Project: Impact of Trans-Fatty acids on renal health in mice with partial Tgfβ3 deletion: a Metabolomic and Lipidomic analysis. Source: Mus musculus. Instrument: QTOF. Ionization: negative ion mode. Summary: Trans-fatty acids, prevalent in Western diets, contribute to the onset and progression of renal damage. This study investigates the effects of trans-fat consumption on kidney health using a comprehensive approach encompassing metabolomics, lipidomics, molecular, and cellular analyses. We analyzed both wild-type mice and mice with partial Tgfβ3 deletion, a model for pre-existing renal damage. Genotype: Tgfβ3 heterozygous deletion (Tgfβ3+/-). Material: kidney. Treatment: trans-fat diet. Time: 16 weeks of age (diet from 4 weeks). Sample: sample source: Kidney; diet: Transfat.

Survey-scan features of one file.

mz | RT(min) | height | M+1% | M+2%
143.937 | 25.01 | 9.0e2 | - | -
204.955 | 25.03 | 1.2e3 | - | -
188.949 | 25.03 | 1.0e3 | - | -
129.937 | 25.05 | 1.2e3 | - | -
174.997 | 25.05 | 1.1e3 | - | -
236.929 | 25.05 | 1.1e3 | - | -
248.904 | 25.05 | 9.1e2 | - | -
116.986 | 25.08 | 1.9e3 | - | -
145.896 | 25.08 | 1.3e3 | - | -
256.894 | 25.08 | 1.2e3 | - | -
136.920 | 25.08 | 1.2e3 | - | -
488.967 | 25.13 | 8.8e2 | - | -
590.970 | 25.15 | 8.6e2 | - | -
126.936 | 25.16 | 1.9e3 | - | -
270.979 | 25.16 | 9.7e2 | - | -
143.937 | 25.16 | 9.4e2 | - | -
411.880 | 25.16 | 9.1e2 | - | -
178.992 | 25.18 | 8.8e2 | - | -
151.896 | 25.18 | 8.6e2 | - | -
1024.932 | 25.20 | 1.1e3 | - | -
227.967 | 25.20 | 9.3e2 | - | -
333.937 | 25.20 | 9.0e2 | - | -
219.952 | 25.21 | 1.1e3 | - | -
238.933 | 25.21 | 8.6e2 | - | -
86.953 | 25.23 | 1.6e3 | - | -
474.978 | 25.23 | 1.0e3 | - | -
294.182 | 25.23 | 9.9e2 | - | -
113.989 | 25.23 | 9.9e2 | - | -
1080.928 | 25.23 | 8.9e2 | - | -
398.885 | 25.25 | 1.4e3 | - | -
379.156 | 25.25 | 8.4e2 | - | -
225.897 | 25.26 | 1.2e3 | - | -
160.977 | 25.28 | 2.6e3 | - | -
393.172 | 25.28 | 2.1e3 | - | -
1012.929 | 25.28 | 1.3e3 | - | -
538.965 | 25.28 | 1.2e3 | - | -
324.989 | 25.28 | 1.0e3 | - | -
176.909 | 25.30 | 1.3e3 | - | -
854.826 | 25.30 | 8.8e2 | - | -
404.979 | 25.30 | 8.4e2 | - | -
